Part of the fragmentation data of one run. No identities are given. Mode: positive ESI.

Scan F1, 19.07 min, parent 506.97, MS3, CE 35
365.614 [214] 407.442 [179] 450.298 [333] 464.269 [85] 469.244 [300] 469.979 [114] 483.114 [103] 486.468 [105] 487.198 [82] 491.787 [378] 492.567 [158] 495.272 [1000] 497.682 [764] 500.728 [449]

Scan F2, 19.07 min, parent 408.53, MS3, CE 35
240.968 [198] 320.831 [62] 324.393 [66] 327.572 [69] 338.113 [224] 339.313 [68] 341.557 [375] 348.464 [1000] 365.350 [74] 371.304 [75] 380.548 [63] 383.394 [97] 392.494 [82] 401.466 [408]

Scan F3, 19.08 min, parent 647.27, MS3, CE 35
436.412 [75] 501.588 [66] 519.492 [253] 565.047 [68] 570.002 [84] 583.017 [73] 609.507 [61] 617.692 [64] 624.349 [73] 628.955 [85] 629.622 [260] 633.813 [80] 638.379 [1000] 639.366 [195]

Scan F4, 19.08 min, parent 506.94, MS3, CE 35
226.302 [94] 365.524 [174] 407.753 [59] 431.811 [72] 450.173 [165] 464.835 [81] 469.211 [183] 483.838 [71] 486.989 [62] 492.077 [455] 495.282 [1000] 497.644 [264] 498.542 [57] 500.573 [197]

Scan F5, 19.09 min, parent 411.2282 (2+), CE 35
300.901 [51] 309.436 [133] 337.880 [100] 354.243 [39] 388.937 [61] 393.993 [70] 402.919 [1000] 489.287 [90] 590.355 [38] 617.457 [43] 671.521 [57] 674.499 [57] 689.452 [110] 690.449 [41]

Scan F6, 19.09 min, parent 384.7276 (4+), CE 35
227.174 [30] 341.463 [100] 348.464 [434] 352.950 [31] 369.342 [31] 373.617 [203] 376.272 [62] 426.207 [60] 431.871 [1000] 456.521 [35] 464.243 [358] 469.956 [423] 507.292 [536] 647.298 [34]

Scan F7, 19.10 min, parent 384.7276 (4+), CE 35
341.350 [88] 348.412 [436] 352.712 [43] 369.216 [57] 373.582 [305] 376.077 [51] 422.788 [44] 426.247 [40] 431.871 [1000] 456.424 [38] 464.209 [380] 469.884 [525] 470.611 [79] 507.327 [731]

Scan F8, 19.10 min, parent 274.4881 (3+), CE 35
120.004 [84] 245.010 [97] 247.604 [106] 253.618 [490] 257.032 [130] 259.709 [128] 262.864 [573] 268.847 [570] 329.307 [233] 337.857 [1000] 345.112 [45] 345.789 [53] 354.443 [200] 402.996 [134]

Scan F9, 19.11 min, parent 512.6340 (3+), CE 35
244.187 [117] 464.297 [105] 489.233 [35] 501.503 [32] 638.410 [95] 647.263 [1000] 774.530 [36]

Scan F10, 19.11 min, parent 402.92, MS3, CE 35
120.018 [50] 204.841 [62] 300.901 [107] 336.462 [748] 345.164 [190] 345.882 [86] 366.831 [76] 370.952 [83] 379.805 [260] 380.635 [140] 385.429 [52] 388.900 [733] 393.927 [1000] 394.995 [51]

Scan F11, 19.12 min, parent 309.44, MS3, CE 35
269.210 [79] 292.179 [220] 300.710 [1000] 301.344 [211]

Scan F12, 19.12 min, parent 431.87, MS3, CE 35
251.323 [63] 351.396 [72] 365.447 [124] 379.453 [474] 382.437 [119] 388.025 [1000] 389.065 [77] 394.334 [75] 395.044 [172] 412.187 [77] 416.851 [386] 420.231 [318] 422.409 [253] 425.867 [390]

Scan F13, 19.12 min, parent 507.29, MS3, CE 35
365.349 [207] 401.938 [148] 407.738 [306] 413.530 [248] 450.454 [600] 459.400 [156] 468.691 [206] 469.532 [167] 492.415 [773] 495.806 [462] 497.866 [1000] 498.536 [247] 500.823 [254] 501.512 [369]

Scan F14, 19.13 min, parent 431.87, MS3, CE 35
251.381 [122] 365.394 [164] 373.874 [110] 375.030 [81] 379.304 [377] 382.382 [69] 387.931 [1000] 389.044 [66] 394.214 [93] 395.128 [96] 416.775 [366] 420.518 [152] 422.556 [426] 425.899 [750]

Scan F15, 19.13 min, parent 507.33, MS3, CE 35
408.344 [99] 446.090 [82] 450.545 [189] 455.928 [115] 469.103 [147] 469.832 [70] 473.426 [63] 486.340 [90] 492.136 [90] 495.254 [381] 496.122 [67] 497.861 [1000] 498.775 [135] 500.970 [257]

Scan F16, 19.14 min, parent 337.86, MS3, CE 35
129.052 [85] 186.093 [107] 280.565 [67] 297.424 [33] 309.357 [43] 315.443 [57] 320.390 [226] 329.224 [1000] 329.866 [217]

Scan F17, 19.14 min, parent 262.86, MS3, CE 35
239.010 [35] 247.561 [439] 253.563 [1000] 256.824 [44]

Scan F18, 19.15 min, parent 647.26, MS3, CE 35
254.173 [42] 382.418 [51] 501.418 [62] 519.394 [210] 520.385 [35] 564.439 [140] 569.905 [61] 578.830 [61] 582.944 [40] 629.422 [250] 630.091 [86] 632.980 [87] 638.342 [1000] 639.262 [129]

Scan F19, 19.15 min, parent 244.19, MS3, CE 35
130.058 [117] 147.049 [958] 226.093 [68] 227.154 [1000]

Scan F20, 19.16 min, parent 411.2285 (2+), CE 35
300.851 [75] 309.228 [87] 336.406 [44] 337.943 [110] 354.297 [58] 388.828 [42] 393.943 [97] 402.929 [1000] 489.338 [117] 590.397 [37] 657.502 [38] 671.560 [54] 674.491 [50] 689.466 [129]

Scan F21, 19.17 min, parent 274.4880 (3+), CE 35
120.019 [80] 245.026 [68] 247.587 [175] 253.634 [527] 256.923 [130] 259.603 [165] 262.904 [552] 268.829 [485] 329.361 [293] 336.489 [36] 337.857 [1000] 345.542 [105] 354.433 [181] 402.904 [125]

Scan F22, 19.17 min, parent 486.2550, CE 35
183.105 [35] 211.124 [140] 226.062 [38] 241.065 [172] 258.147 [843] 259.179 [534] 276.144 [402] 321.401 [53] 339.278 [115] 357.128 [34] 373.216 [1000] 383.201 [35] 468.232 [169] 469.396 [84]

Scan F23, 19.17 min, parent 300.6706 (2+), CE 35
202.146 [73] 211.112 [53] 228.103 [188] 269.123 [58] 278.187 [165] 278.793 [39] 283.201 [154] 292.263 [1000] 373.264 [580] 374.258 [44] 470.326 [43] 487.334 [769] 488.437 [93]

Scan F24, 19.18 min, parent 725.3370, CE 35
239.172 [32] 240.167 [36] 249.227 [33] 349.277 [81] 377.178 [292] 460.377 [35] 477.412 [60] 505.297 [417] 548.663 [31] 558.388 [533] 576.445 [1000] 707.453 [193] 708.280 [55]

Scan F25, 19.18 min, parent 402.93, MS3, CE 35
204.928 [60] 320.453 [42] 331.480 [41] 336.413 [405] 337.040 [46] 344.311 [54] 345.284 [161] 367.103 [75] 371.210 [131] 380.096 [299] 380.998 [47] 384.748 [113] 388.874 [800] 393.927 [1000]

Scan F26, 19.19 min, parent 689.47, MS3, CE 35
356.962 [94] 432.286 [41] 449.401 [46] 476.496 [40] 485.444 [71] 486.430 [51] 543.516 [96] 553.596 [33] 561.396 [190] 590.488 [121] 653.491 [89] 661.734 [47] 671.613 [1000]

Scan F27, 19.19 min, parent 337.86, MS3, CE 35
129.017 [83] 132.917 [32] 186.019 [69] 293.417 [44] 297.401 [56] 311.619 [76] 315.277 [93] 320.280 [196] 329.183 [1000] 329.821 [357]

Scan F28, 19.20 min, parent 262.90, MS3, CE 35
247.652 [523] 251.540 [35] 253.668 [1000]

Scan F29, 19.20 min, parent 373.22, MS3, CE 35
198.012 [100] 226.102 [1000] 258.168 [86] 259.184 [30] 276.188 [96] 356.220 [611]

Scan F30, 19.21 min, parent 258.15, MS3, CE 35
83.037 [173] 111.010 [41] 129.042 [207] 212.166 [701] 240.109 [1000]

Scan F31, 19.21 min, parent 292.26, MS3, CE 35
147.984 [87] 261.993 [42] 269.176 [146] 278.246 [628] 283.246 [1000]

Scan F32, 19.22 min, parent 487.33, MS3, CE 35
184.063 [96] 191.107 [42] 198.095 [43] 208.964 [383] 225.273 [305] 226.151 [708] 243.220 [1000] 245.185 [785] 406.330 [32] 411.063 [62] 453.292 [78] 469.550 [91] 470.399 [689]

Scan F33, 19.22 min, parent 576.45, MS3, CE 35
331.392 [49] 377.226 [51] 505.572 [57] 558.318 [1000] 558.982 [44]

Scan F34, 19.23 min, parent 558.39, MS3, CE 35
182.054 [122] 235.380 [98] 249.226 [728] 292.220 [214] 293.326 [116] 310.209 [297] 349.259 [132] 359.398 [423] 377.291 [1000] 394.120 [510] 430.498 [137] 458.141 [80] 540.501 [327] 541.452 [295]

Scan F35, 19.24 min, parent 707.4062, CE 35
297.218 [34] 304.129 [44] 414.452 [59] 432.314 [191] 443.348 [78] 461.383 [130] 533.609 [34] 543.513 [309] 561.461 [1000] 579.483 [116] 608.563 [87] 642.757 [71] 672.462 [179] 689.519 [396]

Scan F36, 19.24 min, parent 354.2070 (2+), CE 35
219.122 [252] 247.049 [261] 304.713 [77] 345.396 [146] 422.607 [67] 443.324 [105] 461.383 [1000] 462.376 [206] 561.452 [48] 579.476 [46] 590.550 [41] 608.478 [252] 609.472 [89]

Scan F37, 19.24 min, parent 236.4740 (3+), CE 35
219.101 [33] 231.150 [136] 295.927 [44] 304.827 [1000]

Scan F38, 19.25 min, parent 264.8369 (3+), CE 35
259.248 [1000] 314.911 [110]

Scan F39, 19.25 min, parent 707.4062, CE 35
297.189 [63] 432.236 [272] 443.408 [73] 461.337 [221] 543.382 [507] 544.429 [158] 561.408 [1000] 562.431 [306] 579.354 [257] 608.555 [69] 672.471 [103] 673.488 [83] 689.439 [460] 690.476 [176]

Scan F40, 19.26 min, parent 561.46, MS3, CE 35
246.958 [42] 297.143 [68] 343.303 [31] 432.293 [91] 462.361 [36] 525.275 [41] 526.315 [54] 543.400 [1000]

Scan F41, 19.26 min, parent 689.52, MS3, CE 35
297.162 [36] 414.416 [35] 432.474 [109] 472.082 [60] 525.696 [32] 543.340 [409] 561.478 [1000] 671.343 [44]

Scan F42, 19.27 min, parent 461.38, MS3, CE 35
186.099 [146] 222.204 [81] 240.132 [171] 258.111 [334] 276.201 [371] 280.171 [53] 297.213 [191] 315.186 [542] 333.274 [232] 357.249 [44] 408.336 [66] 409.298 [254] 443.400 [1000] 444.339 [56]

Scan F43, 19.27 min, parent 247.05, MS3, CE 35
201.901 [37] 219.129 [1000]

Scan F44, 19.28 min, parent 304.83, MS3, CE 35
120.002 [121] 128.984 [44] 130.011 [33] 146.986 [64] 205.176 [76] 287.031 [32] 295.845 [1000] 296.716 [39]

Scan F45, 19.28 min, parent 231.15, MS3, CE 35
84.077 [232] 129.143 [490] 130.081 [185] 146.975 [349] 169.043 [91] 186.169 [473] 190.679 [139] 194.031 [128] 199.643 [102] 202.764 [179] 213.573 [1000] 219.285 [150] 221.960 [309] 222.593 [882]

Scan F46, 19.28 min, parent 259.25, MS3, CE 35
84.037 [114] 119.952 [784] 120.812 [53] 129.066 [139] 154.642 [57] 166.081 [66] 196.195 [96] 204.115 [45] 218.722 [128] 238.242 [542] 240.256 [147] 243.897 [1000] 247.470 [105] 253.433 [957]

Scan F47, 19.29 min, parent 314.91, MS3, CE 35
305.977 [1000]

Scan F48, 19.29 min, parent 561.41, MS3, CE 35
304.215 [32] 343.170 [38] 444.534 [50] 454.502 [54] 525.848 [53] 527.879 [31] 543.386 [1000] 544.254 [133]

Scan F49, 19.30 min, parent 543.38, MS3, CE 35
177.197 [238] 205.144 [588] 297.207 [1000] 350.687 [407] 444.300 [57] 487.606 [55] 508.809 [111] 509.639 [474] 526.461 [106]

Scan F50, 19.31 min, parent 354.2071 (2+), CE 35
120.077 [35] 219.108 [261] 247.018 [241] 304.687 [89] 345.240 [130] 422.500 [61] 443.323 [111] 461.374 [1000] 462.338 [190] 561.591 [57] 579.338 [46] 590.419 [34] 608.430 [273] 609.541 [82]

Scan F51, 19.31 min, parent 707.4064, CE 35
246.977 [80] 297.287 [65] 343.314 [50] 432.233 [146] 443.396 [51] 461.413 [200] 472.470 [59] 543.326 [417] 561.396 [1000] 579.284 [125] 608.339 [73] 671.538 [72] 672.475 [108] 689.446 [421]

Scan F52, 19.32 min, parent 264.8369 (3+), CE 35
247.019 [39] 253.593 [30] 259.236 [1000] 314.777 [75] 315.405 [31]

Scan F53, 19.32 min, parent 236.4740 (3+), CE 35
219.196 [34] 231.096 [103] 295.931 [43] 304.845 [1000]

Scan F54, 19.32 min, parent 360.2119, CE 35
147.947 [69] 185.140 [164] 213.016 [1000]

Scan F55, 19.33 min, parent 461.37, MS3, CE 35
186.073 [184] 222.152 [45] 240.156 [135] 258.244 [320] 276.248 [277] 280.328 [70] 297.211 [249] 315.324 [351] 333.296 [302] 409.325 [311] 425.455 [55] 443.283 [1000] 444.302 [76]

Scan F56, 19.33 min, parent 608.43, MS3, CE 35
193.686 [32] 222.260 [80] 276.264 [85] 315.123 [72] 317.279 [51] 333.146 [87] 404.472 [69] 444.313 [388] 462.362 [1000] 463.596 [54] 480.277 [254] 573.415 [70] 590.480 [802] 591.389 [38]

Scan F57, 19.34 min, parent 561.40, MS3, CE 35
297.220 [77] 432.481 [87] 508.373 [35] 543.387 [1000]

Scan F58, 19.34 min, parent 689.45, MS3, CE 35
333.235 [77] 368.355 [66] 386.409 [50] 414.281 [107] 432.331 [131] 443.311 [81] 490.430 [119] 543.324 [770] 550.281 [70] 561.331 [1000] 627.593 [60] 660.898 [53] 671.459 [237] 672.531 [62]

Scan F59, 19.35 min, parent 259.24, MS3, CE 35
83.975 [77] 119.945 [649] 129.044 [106] 166.088 [79] 196.195 [74] 218.639 [193] 238.276 [368] 240.243 [131] 243.862 [1000] 250.281 [60] 253.404 [680]

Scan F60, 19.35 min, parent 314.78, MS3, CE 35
305.955 [1000] 306.770 [33]

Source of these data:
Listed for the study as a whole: food metagenome, blank sample
Acquired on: LTQ-FT (Thermo Fisher Scientific)
Sample: food: Cheeses (processed); organism: food metagenome
Data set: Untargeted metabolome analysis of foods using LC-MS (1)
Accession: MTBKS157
